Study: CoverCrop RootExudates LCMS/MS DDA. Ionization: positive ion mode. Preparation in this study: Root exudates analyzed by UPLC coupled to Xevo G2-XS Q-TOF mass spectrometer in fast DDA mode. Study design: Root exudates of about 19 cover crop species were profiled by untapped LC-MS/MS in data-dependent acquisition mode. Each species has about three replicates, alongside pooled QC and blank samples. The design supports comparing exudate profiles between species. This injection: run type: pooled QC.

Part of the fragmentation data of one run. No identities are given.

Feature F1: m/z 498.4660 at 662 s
above 50% of base peak:
256.266
10-50%:
215.033 / 256.284 / 257.271 / 269.244 / 269.256 / 330.151 / 498.472
below 10%:
232.034 / 365.126 / 378.758 / 384.201 / 387.099 / 407.317

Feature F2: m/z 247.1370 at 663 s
above 50% of base peak:
124.087
10-50%:
93.069 / 124.095 / 148.095
below 10%:
69.071 / 81.075 / 107.084 / 125.095 / 141.007 / 143.082 / 147.082 / 148.085 / 149.144 / 161.134

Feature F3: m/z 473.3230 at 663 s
above 50% of base peak:
255.078 / 300.884 / 312.269
10-50%:
325.166 / 341.048 / 390.822 / 392.870 / 404.318 / 429.320 / 442.265 / 455.208

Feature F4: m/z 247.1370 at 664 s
above 50% of base peak:
124.087
10-50%:
124.095 / 125.096 / 136.120
below 10%:
73.034 / 79.053 / 83.056 / 92.058 / 131.088 / 148.084 / 148.091 / 149.095 / 163.146 / 230.128

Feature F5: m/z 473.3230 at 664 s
above 50% of base peak:
141.000 / 216.983 / 305.144 / 315.164 / 399.176 / 433.264 / 464.434
10-50%:
189.080 / 233.064 / 331.186 / 377.936 / 433.099

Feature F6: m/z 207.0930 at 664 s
above 50% of base peak:
84.959
10-50%:
83.059 / 83.064 / 84.963 / 98.964 / 124.087 / 137.102 / 148.084 / 148.093 / 165.111
below 10%:
74.945 / 84.064 / 97.960 / 100.963

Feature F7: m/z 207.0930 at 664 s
above 50% of base peak:
84.959
10-50%:
83.052 / 83.068 / 84.969 / 97.957 / 98.957 / 98.968 / 124.085 / 124.095 / 124.964 / 125.090 / 131.094 / 148.088
below 10%:
83.058

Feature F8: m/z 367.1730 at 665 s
above 50% of base peak:
123.088 / 235.145 / 277.161 / 327.236
10-50%:
95.086 / 167.069 / 226.880 / 227.022 / 285.104 / 307.151 / 310.103 / 321.227 / 327.087 / 349.193

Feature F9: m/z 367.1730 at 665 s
above 50% of base peak:
327.225
10-50%:
122.031 / 135.079 / 186.910 / 218.997 / 225.905 / 239.127 / 249.146 / 253.075 / 263.128 / 265.137 / 285.090 / 326.969 / 327.815

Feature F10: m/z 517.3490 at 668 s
above 50% of base peak:
200.857 / 231.096 / 251.156 / 293.090 / 453.293 / 471.291
10-50%:
147.006 / 240.028 / 264.959 / 287.198 / 323.243 / 347.040 / 366.156 / 417.897

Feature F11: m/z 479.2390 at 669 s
above 50% of base peak:
156.057 / 318.166
10-50%:
157.062 / 205.029 / 290.968 / 319.174 / 367.136 / 367.148
below 10%:
80.953 / 155.144 / 317.140 / 317.164 / 320.238 / 387.107

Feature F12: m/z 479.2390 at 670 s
above 50% of base peak:
318.165
10-50%:
156.053 / 157.057 / 157.068 / 313.076 / 317.149 / 318.183 / 319.164 / 319.181 / 335.225 / 367.133
below 10%:
206.027 / 206.038 / 401.268

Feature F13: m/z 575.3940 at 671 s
above 50% of base peak:
123.946 / 136.909 / 217.076 / 301.076 / 333.049 / 374.923 / 401.146
10-50%:
268.963 / 442.997

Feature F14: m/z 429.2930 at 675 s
above 50% of base peak:
213.064 / 260.133 / 387.177
10-50%:
107.966 / 110.102 / 192.869 / 215.136 / 243.063 / 244.839 / 350.824 / 355.215

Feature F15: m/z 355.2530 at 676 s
above 50% of base peak:
69.076 / 137.061 / 164.866 / 254.873 / 255.874
10-50%:
145.964 / 149.095 / 165.875 / 183.064 / 183.108 / 217.064 / 223.092 / 254.883 / 325.397

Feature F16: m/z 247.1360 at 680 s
above 50% of base peak:
124.087
10-50%:
93.081 / 107.062 / 124.097 / 148.089 / 165.117
below 10%:
66.031 / 105.073 / 108.044 / 123.119 / 125.091 / 149.097 / 175.082 / 220.127

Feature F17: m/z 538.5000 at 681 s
above 50% of base peak:
256.271 / 309.279
10-50%:
256.256 / 310.277
below 10%:
155.102 / 211.055 / 221.157 / 257.263 / 274.277 / 315.339 / 350.271 / 422.962 / 437.241 / 481.253

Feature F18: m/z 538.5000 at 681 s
above 50% of base peak:
256.264 / 309.276
10-50%:
95.085 / 133.083 / 256.250 / 256.273 / 275.068 / 310.280 / 310.293 / 368.945 / 457.964
below 10%:
123.119 / 282.044 / 491.291

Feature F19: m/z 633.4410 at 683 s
above 50% of base peak:
275.030 / 337.820 / 490.749 / 493.754 / 497.997 / 507.895 / 534.122
10-50%:
250.813 / 333.929 / 374.113 / 521.777 / 533.889 / 607.374

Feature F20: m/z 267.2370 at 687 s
above 50% of base peak:
98.984
10-50%:
80.981 / 81.072 / 95.095 / 165.090
below 10%:
82.046 / 83.090 / 87.090 / 146.095 / 149.061 / 196.980 / 200.162 / 209.094 / 211.087

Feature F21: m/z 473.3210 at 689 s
above 50% of base peak:
135.111 / 189.044 / 260.123 / 287.200 / 291.118 / 354.956 / 358.143 / 378.263 / 417.191 / 433.243 / 446.259 / 455.338

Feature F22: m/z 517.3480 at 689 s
above 50% of base peak:
144.039 / 254.833 / 315.928 / 385.258 / 389.165 / 431.262 / 433.284 / 459.782 / 470.366

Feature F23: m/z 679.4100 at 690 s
above 50% of base peak:
184.076 / 241.118 / 285.059 / 310.849 / 378.910 / 418.130 / 457.057 / 524.218 / 552.608 / 597.970 / 639.018

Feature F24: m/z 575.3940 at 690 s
above 50% of base peak:
129.024 / 233.114 / 235.169 / 336.232 / 345.149 / 374.914 / 404.257 / 414.135 / 431.115 / 441.089 / 457.220 / 494.931 / 502.467

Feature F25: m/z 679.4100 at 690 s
above 50% of base peak:
679.418
below 10%:
123.945 / 140.075 / 184.981 / 292.788 / 372.667 / 451.178 / 522.589 / 593.380 / 598.964

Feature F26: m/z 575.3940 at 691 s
above 50% of base peak:
198.028 / 239.248 / 355.277 / 388.865
10-50%:
237.058 / 263.128 / 342.893 / 422.804 / 437.785 / 484.705 / 518.384 / 520.775

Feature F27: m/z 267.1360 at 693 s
above 50% of base peak:
98.986
10-50%:
80.979 / 95.087
below 10%:
80.970 / 95.091 / 135.112 / 137.055 / 155.004 / 158.071 / 183.093 / 185.031 / 185.890 / 192.183 / 252.091

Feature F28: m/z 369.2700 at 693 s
above 50% of base peak:
95.085 / 136.051 / 179.105 / 250.035 / 296.159 / 314.226
10-50%:
151.073 / 160.992 / 172.045 / 179.069 / 193.081 / 193.119 / 207.093 / 235.126

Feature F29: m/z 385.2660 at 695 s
above 50% of base peak:
88.998 / 98.977 / 102.011 / 196.978 / 285.851 / 301.118 / 343.989
10-50%:
120.962 / 200.976 / 297.096 / 367.273

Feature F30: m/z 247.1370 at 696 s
above 50% of base peak:
124.089
10-50%:
107.060 / 124.082 / 148.090
below 10%:
83.063 / 95.066 / 95.089 / 106.966 / 111.086 / 121.097 / 125.092 / 142.015 / 154.054 / 165.109

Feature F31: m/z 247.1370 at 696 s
above 50% of base peak:
124.088
10-50%:
148.088
below 10%:
81.072 / 83.061 / 91.057 / 107.058 / 107.069 / 125.086 / 125.092 / 141.008 / 173.997 / 189.052 / 202.135 / 233.091

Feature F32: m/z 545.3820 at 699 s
above 50% of base peak:
72.081 / 198.855 / 243.147 / 294.815 / 307.247 / 315.091 / 341.149 / 355.888 / 384.037 / 389.656 / 462.161 / 483.321 / 504.850

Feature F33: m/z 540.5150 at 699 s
above 50% of base peak:
256.267
10-50%:
133.092 / 229.170 / 283.261 / 284.301 / 311.300
below 10%:
204.952 / 257.264 / 257.279 / 284.276 / 285.301 / 327.210 / 340.710 / 403.238

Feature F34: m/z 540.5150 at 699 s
above 50% of base peak:
133.085 / 256.265 / 311.303
10-50%:
102.093 / 133.097 / 177.115 / 195.124 / 265.184 / 283.272 / 285.290 / 312.299 / 417.345 / 441.804 / 501.061

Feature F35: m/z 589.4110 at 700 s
above 50% of base peak:
80.948 / 164.915 / 266.059 / 281.843 / 322.991 / 336.202 / 352.888 / 356.981 / 415.158 / 464.388 / 516.469

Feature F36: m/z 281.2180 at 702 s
above 50% of base peak:
85.026 / 85.032
10-50%:
57.076 / 69.072 / 81.070 / 85.038 / 95.085 / 107.092 / 123.115 / 134.095 / 134.103 / 202.054
below 10%:
96.090 / 135.115

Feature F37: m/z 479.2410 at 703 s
above 50% of base peak:
318.164 / 367.134
10-50%:
156.055 / 156.064 / 205.032 / 217.050 / 319.171 / 367.149
below 10%:
89.062 / 157.066 / 157.072 / 183.080 / 205.024 / 366.149

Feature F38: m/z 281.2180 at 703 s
above 50% of base peak:
85.031
10-50%:
85.026
below 10%:
69.069 / 86.034 / 93.072 / 95.047 / 97.066 / 109.085 / 109.101 / 109.107 / 123.119 / 134.098 / 203.052 / 204.815

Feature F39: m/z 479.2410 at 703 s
above 50% of base peak:
318.164 / 367.135
10-50%:
156.052 / 157.068 / 247.035 / 253.149 / 319.172 / 367.158 / 396.987
below 10%:
161.052 / 205.027 / 319.155 / 431.279 / 452.459

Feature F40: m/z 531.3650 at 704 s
above 50% of base peak:
96.921 / 253.935 / 289.054 / 292.937 / 314.814 / 372.974 / 411.965 / 419.331 / 457.019 / 485.363 / 491.376

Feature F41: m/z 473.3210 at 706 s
above 50% of base peak:
237.179 / 246.117 / 273.150 / 313.061 / 360.064 / 397.309 / 405.705 / 446.231
10-50%:
203.068 / 315.149 / 377.231

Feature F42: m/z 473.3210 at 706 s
above 50% of base peak:
203.040 / 219.060 / 323.118 / 387.234
10-50%:
173.093 / 219.092 / 249.079 / 263.075 / 299.879 / 354.898 / 362.185 / 407.001 / 433.021 / 455.248

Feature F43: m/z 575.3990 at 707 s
above 50% of base peak:
575.401
10-50%:
81.074
below 10%:
193.048 / 209.013 / 219.007 / 268.080 / 311.020 / 367.059 / 369.092 / 371.041 / 447.320

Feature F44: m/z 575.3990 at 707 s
above 50% of base peak:
123.118 / 173.088 / 286.877 / 456.353 / 469.281
10-50%:
127.112 / 133.995 / 193.121 / 260.025 / 329.175 / 432.683

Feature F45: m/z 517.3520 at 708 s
above 50% of base peak:
147.071
10-50%:
109.107 / 144.988 / 229.091 / 229.142 / 262.053 / 313.063 / 328.033 / 433.219

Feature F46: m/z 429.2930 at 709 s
above 50% of base peak:
90.979 / 155.076 / 172.123 / 307.194 / 369.108
10-50%:
107.969 / 286.050 / 321.309 / 348.131 / 412.178

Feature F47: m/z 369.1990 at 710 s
above 50% of base peak:
123.050 / 221.117 / 235.125 / 249.149 / 349.195
10-50%:
109.026 / 109.065 / 111.010 / 151.068 / 173.087 / 220.138 / 249.157 / 250.135 / 351.270

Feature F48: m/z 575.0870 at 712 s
above 50% of base peak:
229.151 / 234.050 / 296.987 / 301.072 / 329.836 / 345.899 / 453.783 / 486.910
10-50%:
226.877 / 369.213

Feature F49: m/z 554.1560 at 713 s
above 50% of base peak:
355.071
10-50%:
223.065 / 267.002 / 281.053 / 356.070 / 371.103
below 10%:
224.063 / 268.005 / 341.020 / 356.087 / 372.112

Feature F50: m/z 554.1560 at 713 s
above 50% of base peak:
355.071
10-50%:
223.063 / 223.074 / 281.053 / 356.073 / 371.102
below 10%:
147.069 / 207.033 / 224.063 / 266.996 / 267.009 / 282.062 / 357.067 / 372.113

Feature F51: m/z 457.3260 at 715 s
above 50% of base peak:
129.064 / 256.816 / 273.047 / 343.156 / 416.295 / 449.342
10-50%:
103.096 / 133.068 / 136.079 / 189.022 / 189.087 / 259.129 / 274.140

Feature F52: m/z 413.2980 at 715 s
above 50% of base peak:
413.302
10-50%:
93.031 / 202.131 / 217.107 / 234.144 / 248.717 / 257.046 / 287.176 / 330.860 / 373.275
below 10%:
138.053 / 165.051 / 287.158 / 395.183

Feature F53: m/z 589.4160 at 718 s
above 50% of base peak:
247.016
10-50%:
96.923 / 196.898 / 226.945 / 238.155 / 248.870 / 358.441 / 405.378 / 427.203 / 505.129 / 523.275

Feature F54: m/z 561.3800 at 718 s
above 50% of base peak:
249.001 / 273.925 / 305.852 / 319.218 / 329.838 / 344.195 / 361.183 / 378.032 / 391.289 / 410.940 / 436.124 / 439.735 / 439.809 / 447.214

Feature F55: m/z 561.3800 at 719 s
above 50% of base peak:
143.016 / 149.132 / 204.968 / 211.101 / 245.078 / 261.844 / 319.011 / 329.033 / 339.295 / 363.198 / 393.144 / 463.295 / 490.192

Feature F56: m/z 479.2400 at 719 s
above 50% of base peak:
318.164
10-50%:
156.052 / 317.149 / 367.144
below 10%:
157.057 / 157.067 / 183.078 / 184.093 / 207.030 / 213.038 / 216.924 / 270.095 / 291.185 / 479.236

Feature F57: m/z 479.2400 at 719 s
above 50% of base peak:
318.166 / 367.158
10-50%:
100.120 / 139.924 / 156.054 / 157.060 / 183.092 / 319.169 / 367.138 / 368.142 / 368.162 / 381.141
below 10%:
317.152 / 397.960

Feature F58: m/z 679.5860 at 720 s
above 50% of base peak:
679.595
10-50%:
352.298
below 10%:
129.100 / 129.110 / 163.072 / 313.179 / 365.325 / 366.320 / 383.314 / 435.796 / 611.894 / 662.590 / 666.821

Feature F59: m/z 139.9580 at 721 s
above 50% of base peak:
100.077
10-50%:
80.974 / 80.979
below 10%:
82.073

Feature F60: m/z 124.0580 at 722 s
above 50% of base peak:
83.060 / 107.061
10-50%:
66.032 / 81.047 / 83.070 / 108.061

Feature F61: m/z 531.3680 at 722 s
above 50% of base peak:
118.972 / 147.049 / 241.031 / 339.130 / 483.319

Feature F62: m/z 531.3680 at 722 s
above 50% of base peak:
133.096 / 171.038 / 273.147 / 461.474 / 499.159
10-50%:
173.051 / 245.114 / 275.158 / 385.279 / 396.977

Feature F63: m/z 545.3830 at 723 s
above 50% of base peak:
98.912 / 117.989 / 221.117 / 316.132 / 347.184 / 425.970 / 489.237
10-50%:
133.072 / 354.831 / 374.160 / 458.960 / 489.294 / 517.265

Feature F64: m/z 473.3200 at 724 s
above 50% of base peak:
362.191
10-50%:
418.248
below 10%:
222.887 / 229.084 / 250.066 / 256.057 / 271.932 / 273.143 / 305.123 / 306.133 / 347.188 / 362.908 / 418.266 / 433.267

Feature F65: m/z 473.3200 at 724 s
above 50% of base peak:
362.188
10-50%:
306.116
below 10%:
162.941 / 165.045 / 208.999 / 212.012 / 217.030 / 269.957 / 304.941 / 306.134 / 415.118 / 418.230 / 418.246 / 446.234

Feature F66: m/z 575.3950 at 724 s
above 50% of base peak:
575.398
10-50%:
341.036 / 441.057 / 461.121
below 10%:
165.930 / 239.121 / 325.063 / 325.213 / 331.147 / 343.914 / 365.021 / 455.332

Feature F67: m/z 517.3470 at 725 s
above 50% of base peak:
223.895 / 291.199 / 308.123 / 437.002
10-50%:
161.020 / 207.042 / 213.921 / 217.047 / 238.956 / 289.135 / 316.370 / 317.084 / 327.823 / 517.348

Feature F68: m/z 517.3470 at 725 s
above 50% of base peak:
517.350
10-50%:
82.946 / 185.120 / 198.874 / 243.042 / 264.855 / 265.043 / 274.997 / 281.046 / 305.127 / 306.753 / 363.170 / 369.969 / 428.891

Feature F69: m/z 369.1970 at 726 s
above 50% of base peak:
208.040 / 234.975 / 242.142 / 282.146 / 292.234 / 324.342
10-50%:
107.961 / 123.044 / 166.050 / 167.074 / 171.065 / 173.019 / 226.213 / 249.149

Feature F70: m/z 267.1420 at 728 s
above 50% of base peak:
98.984
10-50%:
98.989 / 226.164
below 10%:
80.972 / 81.068 / 95.087 / 100.971 / 103.064 / 147.035 / 154.995 / 155.052 / 188.990 / 237.132 / 252.119

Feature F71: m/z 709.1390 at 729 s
above 50% of base peak:
709.133
10-50%:
176.004 / 389.127
below 10%:
177.113 / 207.203 / 248.084 / 295.037 / 309.175 / 314.820 / 374.000 / 375.086 / 486.160 / 651.444 / 664.481

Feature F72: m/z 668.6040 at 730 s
above 50% of base peak:
283.264 / 311.298
10-50%:
284.265 / 311.312 / 312.295
below 10%:
198.079 / 217.044 / 333.200 / 356.434 / 656.834

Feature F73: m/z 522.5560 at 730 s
above 50% of base peak:
97.100
10-50%:
67.061 / 69.074 / 111.116 / 164.079 / 184.890 / 192.080 / 196.858 / 217.091 / 229.074 / 289.054 / 391.296 / 405.021 / 430.152

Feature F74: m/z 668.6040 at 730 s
above 50% of base peak:
283.261 / 311.292
10-50%:
284.259 / 311.305
below 10%:
99.955 / 281.847 / 284.272 / 285.904 / 300.953 / 311.264 / 312.293 / 315.140 / 340.325 / 549.474

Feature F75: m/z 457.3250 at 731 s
above 50% of base peak:
275.112 / 395.196
10-50%:
140.065 / 182.896 / 277.041 / 282.800 / 315.151 / 370.954 / 398.151 / 413.183

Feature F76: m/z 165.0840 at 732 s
above 50% of base peak:
124.089
10-50%:
123.079
below 10%:
83.062 / 107.057 / 109.106 / 135.098 / 148.088 / 150.021

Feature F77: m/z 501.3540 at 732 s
above 50% of base peak:
109.100 / 167.059 / 277.155 / 287.176 / 295.183 / 379.797 / 384.704 / 460.950
10-50%:
135.087 / 202.053 / 259.012 / 268.059 / 295.170 / 467.098

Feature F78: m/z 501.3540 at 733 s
above 50% of base peak:
295.180 / 472.789
10-50%:
82.940 / 120.968 / 196.868 / 207.135 / 255.149 / 259.076 / 277.168 / 295.168 / 307.165 / 339.116 / 406.135 / 458.556

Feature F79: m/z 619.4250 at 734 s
above 50% of base peak:
619.418
10-50%:
132.002 / 242.840 / 247.095 / 249.186 / 300.993 / 418.881 / 424.951 / 448.176 / 579.097 / 608.923

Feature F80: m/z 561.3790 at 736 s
above 50% of base peak:
561.380
10-50%:
107.976 / 128.105 / 165.932 / 177.111 / 231.092 / 232.909 / 233.036 / 299.159 / 306.878 / 473.389 / 478.980 / 502.318

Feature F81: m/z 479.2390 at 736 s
above 50% of base peak:
318.165
10-50%:
156.056 / 157.062 / 206.046 / 319.161 / 367.133
below 10%:
158.069 / 183.082 / 184.094 / 206.035 / 251.169 / 275.094 / 319.186 / 343.224

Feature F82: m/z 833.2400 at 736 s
above 50% of base peak:
355.069
10-50%:
221.085 / 281.055 / 282.042 / 282.057 / 356.074 / 357.070 / 503.104 / 833.231
below 10%:
149.064 / 222.092 / 295.110 / 429.078 / 577.141

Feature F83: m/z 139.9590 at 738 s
above 50% of base peak:
100.074
10-50%:
80.972 / 80.978 / 98.993
below 10%:
58.025 / 62.964 / 69.036 / 80.049 / 98.981 / 99.013 / 114.041 / 115.064

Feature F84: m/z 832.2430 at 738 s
above 50% of base peak:
355.069
10-50%:
221.084 / 281.047 / 281.058 / 282.051 / 356.072 / 415.040 / 503.113
below 10%:
147.064 / 222.082 / 355.090 / 577.141 / 815.224 / 832.235

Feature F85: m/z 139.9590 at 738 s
above 50% of base peak:
100.076
10-50%:
80.972 / 80.977 / 98.984 / 100.084
below 10%:
56.048 / 98.095

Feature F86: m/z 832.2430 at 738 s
above 50% of base peak:
355.073
10-50%:
221.090 / 281.051 / 281.065 / 429.099 / 503.114 / 504.108 / 615.054
below 10%:
295.113 / 356.086 / 415.038 / 430.091 / 577.132 / 832.250

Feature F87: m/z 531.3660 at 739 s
above 50% of base peak:
82.947 / 131.074 / 203.068 / 230.999 / 261.134 / 367.259 / 423.336 / 465.373 / 472.267 / 491.321 / 521.335 / 525.731
10-50%:
141.025 / 255.182

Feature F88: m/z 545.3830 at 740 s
above 50% of base peak:
147.130 / 225.892 / 273.039 / 283.841 / 303.223 / 417.290 / 418.992 / 454.276 / 464.937 / 487.242 / 489.248 / 497.284 / 503.434

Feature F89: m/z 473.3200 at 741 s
above 50% of base peak:
245.994 / 251.074 / 255.067 / 297.998 / 329.120 / 344.937 / 355.004 / 402.073 / 431.840 / 456.153 / 456.320 / 464.380

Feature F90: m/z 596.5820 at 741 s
above 50% of base peak:
283.270 / 340.364
10-50%:
211.045 / 225.068 / 283.258 / 312.331 / 360.984 / 367.369 / 369.045 / 370.241 / 426.852 / 481.359 / 525.247 / 553.764

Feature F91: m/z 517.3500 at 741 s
above 50% of base peak:
81.074 / 146.994 / 477.271
10-50%:
82.938 / 118.973 / 121.062 / 122.954 / 237.147 / 264.844 / 327.171 / 417.207 / 455.090 / 458.309 / 476.213
